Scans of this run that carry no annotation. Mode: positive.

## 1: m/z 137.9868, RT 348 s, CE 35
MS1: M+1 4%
INTENSE (>50%): 78.949	114.971
MODERATE (10-50%): 55.934	96.960	137.986
FAINT (<10%): 41.038	65.038	67.054	81.070	92.049	95.085	110.059	119.896	124.966

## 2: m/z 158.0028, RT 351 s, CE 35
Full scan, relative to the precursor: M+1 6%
INTENSE (>50%): 78.997	97.007	106.992
MODERATE (10-50%): 60.986	125.002
FAINT (<10%): 41.038	56.049	56.965	67.054	75.935	80.945	95.085	112.112	116.966

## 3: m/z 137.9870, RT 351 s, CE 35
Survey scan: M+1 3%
INTENSE (>50%): 78.949	114.971
MODERATE (10-50%): 55.934	96.960	137.986
FAINT (<10%): 55.054	58.889	75.022	81.070	95.085	110.060	111.845	122.078	130.859

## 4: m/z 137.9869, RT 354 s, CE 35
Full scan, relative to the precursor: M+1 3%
INTENSE (>50%): 78.949	114.971
MODERATE (10-50%): 55.934	96.960	137.987
FAINT (<10%): 55.018	55.054	65.038	67.054	79.054	81.070	91.054	95.085	110.059

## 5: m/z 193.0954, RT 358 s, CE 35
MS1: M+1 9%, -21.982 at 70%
INTENSE (>50%): 43.044	53.993	67.946	73.961	75.901	126.091	151.121	155.190	164.892	167.847

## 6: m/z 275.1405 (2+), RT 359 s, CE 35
INTENSE (>50%): 190.086
MODERATE (10-50%): 126.091	190.587	199.091	227.070
FAINT (<10%): 153.102	175.566	176.581	184.064	199.593	209.059	210.599	245.081	275.139

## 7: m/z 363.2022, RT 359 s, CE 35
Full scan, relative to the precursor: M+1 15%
INTENSE (>50%): 193.095
FAINT (<10%): 126.091	194.098	251.050

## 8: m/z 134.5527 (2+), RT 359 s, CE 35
INTENSE (>50%): 45.033	56.965	79.054	123.044	126.091	132.049	149.606	149.617	149.627
MODERATE (10-50%): 91.054	95.049	107.085	114.039	149.597

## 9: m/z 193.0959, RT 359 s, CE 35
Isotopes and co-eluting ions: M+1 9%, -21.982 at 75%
INTENSE (>50%): 193.094
MODERATE (10-50%): 82.942
FAINT (<10%): 66.947	69.033	100.044	126.090	147.898	164.942

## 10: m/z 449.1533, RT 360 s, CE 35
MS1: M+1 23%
INTENSE (>50%): 279.045
MODERATE (10-50%): 126.091	236.039	251.050
FAINT (<10%): 110.096	184.008	210.024	223.055	224.039	235.055	253.065	269.060	280.046	403.147

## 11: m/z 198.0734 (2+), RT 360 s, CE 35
INTENSE (>50%): 112.976	126.091	174.985	198.072
MODERATE (10-50%): 53.939	94.965	106.991	115.964	133.949	156.966	157.989	176.000	178.287	200.036

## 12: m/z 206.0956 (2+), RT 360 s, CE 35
INTENSE (>50%): 129.054	141.978
MODERATE (10-50%): 69.033	80.945	111.044	116.966	126.091	149.608	149.618	164.993	189.075	192.097	231.091
FAINT (<10%): 149.628

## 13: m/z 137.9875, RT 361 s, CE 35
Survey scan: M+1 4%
INTENSE (>50%): 78.949	114.970
MODERATE (10-50%): 55.934	96.960	137.986
FAINT (<10%): 40.987	41.038	69.033	79.054	81.070	95.085	115.055	124.060	126.091

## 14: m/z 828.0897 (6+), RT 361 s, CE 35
INTENSE (>50%): 828.090
MODERATE (10-50%): 129.102
FAINT (<10%): 213.087	226.118	240.134	773.897	774.149	819.432	825.087	825.256	830.904	831.407	936.475	993.504

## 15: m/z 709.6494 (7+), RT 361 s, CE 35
INTENSE (>50%): 129.101	709.649	810.581	810.748
MODERATE (10-50%): 106.049	655.746	655.947	707.361	707.505	707.648	810.414	810.915	830.903	831.405

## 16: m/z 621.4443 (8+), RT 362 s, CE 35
INTENSE (>50%): 694.927	695.071	695.214
MODERATE (10-50%): 106.049	129.102	618.941	619.067	619.192	619.317	655.947	694.640	694.784	695.357	695.500

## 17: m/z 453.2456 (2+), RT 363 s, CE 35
INTENSE (>50%): 120.081	233.165
MODERATE (10-50%): 86.096	261.160	445.251	453.245	574.294	645.331	646.333
FAINT (<10%): 121.084	158.092	175.119	234.168	332.197

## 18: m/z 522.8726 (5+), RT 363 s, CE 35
INTENSE (>50%): 129.102	522.871
MODERATE (10-50%): 215.138	519.470	585.250	603.006	608.673	609.008	609.342	621.077	621.326	621.578	621.829	632.688

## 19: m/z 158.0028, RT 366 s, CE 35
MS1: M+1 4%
INTENSE (>50%): 97.007
MODERATE (10-50%): 78.997	106.992	125.002
FAINT (<10%): 41.038	56.965	60.986	69.070	75.935	80.945	95.085	112.112	116.966	120.023

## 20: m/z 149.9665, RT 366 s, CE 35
INTENSE (>50%): 42.034	45.033	60.986	78.997	79.054	91.054	97.007	99.003	108.081	122.019
MODERATE (10-50%): 43.018	67.935	95.049	121.088

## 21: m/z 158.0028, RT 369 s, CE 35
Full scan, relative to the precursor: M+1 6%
INTENSE (>50%): 78.997	97.007
MODERATE (10-50%): 60.986	106.992	125.002
FAINT (<10%): 43.018	56.965	63.002	70.065	75.935	80.945	93.946	95.085	116.966

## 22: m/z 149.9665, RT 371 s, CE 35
INTENSE (>50%): 42.034	45.033	78.997	91.054	97.007	99.003	107.073	108.081	122.019
MODERATE (10-50%): 66.042	67.935	79.054	80.992	132.003

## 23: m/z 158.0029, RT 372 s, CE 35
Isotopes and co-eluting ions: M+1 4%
INTENSE (>50%): 78.997	97.007	106.992
MODERATE (10-50%): 60.986	125.002
FAINT (<10%): 43.018	56.965	63.002	75.935	80.945	93.945	95.085	116.962	116.966

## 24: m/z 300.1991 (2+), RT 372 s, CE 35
INTENSE (>50%): 102.091	193.138	300.199
MODERATE (10-50%): 81.070	123.117	145.049	193.640	202.107	216.123
FAINT (<10%): 84.081	99.044	115.039	159.065	302.196

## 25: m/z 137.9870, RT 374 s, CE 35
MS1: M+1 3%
INTENSE (>50%): 78.949	114.971
MODERATE (10-50%): 55.934	96.960	137.987
FAINT (<10%): 41.038	55.054	65.038	67.054	79.054	81.070	95.085	110.060	121.088

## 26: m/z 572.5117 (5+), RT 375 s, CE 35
INTENSE (>50%): 763.396	763.897
MODERATE (10-50%): 173.128	201.123	509.267	509.601	607.664	607.998	608.331	626.670	627.005	764.398	812.930	813.431

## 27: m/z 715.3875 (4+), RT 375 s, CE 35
INTENSE (>50%): 173.128	763.397	763.898	910.992	911.493	940.003
MODERATE (10-50%): 201.123	607.664	607.999	764.399	811.433	812.931	911.993	939.502

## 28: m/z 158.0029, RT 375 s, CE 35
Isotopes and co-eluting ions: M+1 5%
INTENSE (>50%): 78.997	97.007
MODERATE (10-50%): 60.986	106.992	125.002
FAINT (<10%): 43.018	56.965	63.002	67.054	74.937	75.935	80.945	93.946	95.085

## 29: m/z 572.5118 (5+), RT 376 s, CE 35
INTENSE (>50%): 763.396	763.898	764.398
MODERATE (10-50%): 169.133	173.128	201.123	509.267	509.601	607.663	607.998	608.332	627.004	764.897	813.432

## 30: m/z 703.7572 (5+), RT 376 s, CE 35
INTENSE (>50%): 204.086	274.092	953.848	954.181
MODERATE (10-50%): 173.128	186.076	292.103	763.397	763.898	910.991	911.493	940.003	953.513	954.515

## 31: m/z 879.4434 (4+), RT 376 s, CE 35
INTENSE (>50%): 274.092	953.848	954.181	1021.206	1021.541	1021.875	1075.561
MODERATE (10-50%): 173.128	204.086	292.103	953.513	1022.209	1075.892	1216.646

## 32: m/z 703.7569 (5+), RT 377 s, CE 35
INTENSE (>50%): 274.092	953.848
MODERATE (10-50%): 173.128	186.076	204.086	292.103	763.397	763.899	910.992	911.493	940.005	954.182	954.514	1216.647

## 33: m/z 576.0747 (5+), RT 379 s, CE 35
INTENSE (>50%): 200.037	221.128	576.073	658.062	658.313
MODERATE (10-50%): 120.080	129.102	138.054	153.078	170.081	249.123	657.811	658.562	767.041

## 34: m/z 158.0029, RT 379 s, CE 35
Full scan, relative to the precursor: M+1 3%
INTENSE (>50%): 78.997	97.007	106.992
MODERATE (10-50%): 60.986	125.002
FAINT (<10%): 56.965	57.070	63.002	67.054	70.065	75.935	80.945	95.085	116.966

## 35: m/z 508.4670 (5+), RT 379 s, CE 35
INTENSE (>50%): 136.075	347.167
MODERATE (10-50%): 129.102	232.140	460.251	633.334	633.668	634.002	639.336	639.671	640.005	688.022	693.691	694.025

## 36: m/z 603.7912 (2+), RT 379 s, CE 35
INTENSE (>50%): 120.080	603.790	645.330
MODERATE (10-50%): 175.119	284.087	302.098	403.161	431.155	445.251	544.239	562.250	574.293	646.333	758.414

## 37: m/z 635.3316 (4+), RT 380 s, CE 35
INTENSE (>50%): 631.330	635.331
MODERATE (10-50%): 129.102	136.075	178.291	232.140	347.167	460.251	617.244	630.828	631.080	631.580	710.346
FAINT (<10%): 617.744

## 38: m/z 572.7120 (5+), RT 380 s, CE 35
INTENSE (>50%): 763.396	763.898
MODERATE (10-50%): 173.128	201.123	509.267	509.601	607.664	607.998	626.670	627.005	714.870	764.398	812.930	813.433

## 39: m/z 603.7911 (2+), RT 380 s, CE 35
INTENSE (>50%): 120.080	178.290	445.251	645.330	646.333
MODERATE (10-50%): 121.084	175.118	403.161	446.254	545.240	574.293	575.295	758.412	759.418

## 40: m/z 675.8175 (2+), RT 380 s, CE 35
INTENSE (>50%): 675.817
MODERATE (10-50%): 102.054	120.080	445.251	574.293	645.330	758.413	905.482
FAINT (<10%): 145.060	149.613	175.118	187.071	646.332	1077.531

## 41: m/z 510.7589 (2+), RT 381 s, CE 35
INTENSE (>50%): 235.108	263.102	645.330
MODERATE (10-50%): 86.096	120.081	175.119	376.186	445.251	574.293	646.333	758.414
FAINT (<10%): 236.111	379.711	575.296

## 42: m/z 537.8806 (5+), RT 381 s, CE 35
INTENSE (>50%): 136.076	232.140	347.167	460.251	688.694
MODERATE (10-50%): 129.102	682.690	688.359	689.028	737.045	737.379	742.714	743.048	743.383

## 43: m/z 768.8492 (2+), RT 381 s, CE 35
INTENSE (>50%): 768.849
MODERATE (10-50%): 445.251	574.294	645.330	758.414	905.482	1077.531
FAINT (<10%): 120.080	175.119	187.071	675.817	759.844	892.366	1078.533

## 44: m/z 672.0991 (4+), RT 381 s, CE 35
INTENSE (>50%): 672.098
MODERATE (10-50%): 120.080	129.102	136.075	232.140
FAINT (<10%): 175.119	249.123	347.167	460.250	623.313	667.847	710.344	819.083	1023.033

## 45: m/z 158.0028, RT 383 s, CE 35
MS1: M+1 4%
INTENSE (>50%): 78.997	97.007	106.992
MODERATE (10-50%): 60.986	125.002
FAINT (<10%): 56.965	63.002	67.054	70.065	75.935	80.945	93.946	95.085	116.966

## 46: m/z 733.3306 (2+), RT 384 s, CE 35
INTENSE (>50%): 645.331	733.331
MODERATE (10-50%): 120.081	175.119	185.056	187.071	242.077	445.252	574.294	646.334	724.326	758.415	905.482	1077.530

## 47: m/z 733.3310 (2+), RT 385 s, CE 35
INTENSE (>50%): 445.251	645.331	646.333	759.417	1078.533
MODERATE (10-50%): 120.080	185.055	187.071	242.077	574.293	724.826	734.835	758.414	906.485

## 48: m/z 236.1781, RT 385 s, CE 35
INTENSE (>50%): 86.096	87.099
FAINT (<10%): 58.065	59.068

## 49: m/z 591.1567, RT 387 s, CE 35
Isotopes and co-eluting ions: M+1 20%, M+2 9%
INTENSE (>50%): 260.039	283.055	301.066	327.045
MODERATE (10-50%): 129.021	129.860	144.081	155.063	189.905	242.028	248.721	345.056	437.095	445.084

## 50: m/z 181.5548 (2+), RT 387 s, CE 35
INTENSE (>50%): 116.966	130.982	139.982
MODERATE (10-50%): 80.945	91.054	98.955	111.968	112.971	140.966	158.977
FAINT (<10%): 56.965	116.971	124.050	129.985

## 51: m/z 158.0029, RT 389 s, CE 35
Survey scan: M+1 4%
INTENSE (>50%): 97.007
MODERATE (10-50%): 78.997	106.992	125.002
FAINT (<10%): 41.038	42.034	56.964	60.986	70.065	74.937	75.935	80.945	116.966	120.023

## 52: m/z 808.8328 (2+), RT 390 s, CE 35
INTENSE (>50%): 808.832
MODERATE (10-50%): 445.251	645.331	758.414	759.844	905.482	1077.530
FAINT (<10%): 175.119	256.092	313.114	574.294	760.345	799.827	1020.509

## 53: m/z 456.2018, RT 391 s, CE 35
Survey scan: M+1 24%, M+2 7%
INTENSE (>50%): 280.169
MODERATE (10-50%): 251.130	456.201
FAINT (<10%): 78.063	236.107	250.122	260.091	280.144	281.172	362.258

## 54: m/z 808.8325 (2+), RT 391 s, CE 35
INTENSE (>50%): 445.251	645.330	646.333	760.344	1078.533
MODERATE (10-50%): 175.118	256.092	446.253	574.293	758.414	759.417	760.845	810.336	906.484

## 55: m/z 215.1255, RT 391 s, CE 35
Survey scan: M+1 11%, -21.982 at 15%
INTENSE (>50%): 215.125
MODERATE (10-50%): 75.026
FAINT (<10%): 43.018	55.071	81.070	93.036	95.085	109.101	152.899

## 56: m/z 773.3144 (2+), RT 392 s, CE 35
INTENSE (>50%): 645.331	724.326	773.314
MODERATE (10-50%): 175.119	242.077	371.119	445.252	543.168	574.294	724.827	758.414	803.320	905.482	1077.531

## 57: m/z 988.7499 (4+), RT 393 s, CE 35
INTENSE (>50%): 988.748
MODERATE (10-50%): 881.741	882.075	882.409
FAINT (<10%): 272.171	527.328	768.472	843.733	882.743	897.513	919.769	920.103	1194.680	1195.682

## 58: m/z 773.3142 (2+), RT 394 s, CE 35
INTENSE (>50%): 724.826
MODERATE (10-50%): 175.118	242.077	371.118	445.251	446.254	574.293	645.330	646.333	725.327	758.414	759.416	906.483	1078.531

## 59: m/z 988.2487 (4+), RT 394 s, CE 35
INTENSE (>50%): 988.247
MODERATE (10-50%): 881.741	882.075	882.409	1194.680	1195.681
FAINT (<10%): 109.832	109.860	751.377	843.398	843.733	897.513	919.435	919.770

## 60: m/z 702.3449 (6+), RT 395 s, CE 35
INTENSE (>50%): 702.346
MODERATE (10-50%): 120.081	221.128	232.140	249.123	792.988	793.189	793.389	793.589	908.704
FAINT (<10%): 129.102	792.788	908.453	908.955

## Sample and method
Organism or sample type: Homo sapiens
Mass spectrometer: Thermo Orbitrap Fusion Lumos Tribrid
This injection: clinical group: leukemia, long-term responder to CD19 CAR T therapy; time: day 28 after CAR T infusion; treatment: CD19 CAR T cell therapy; method: reversed-phase positive; material: bone marrow serum; outcome: Long-term responders
Study: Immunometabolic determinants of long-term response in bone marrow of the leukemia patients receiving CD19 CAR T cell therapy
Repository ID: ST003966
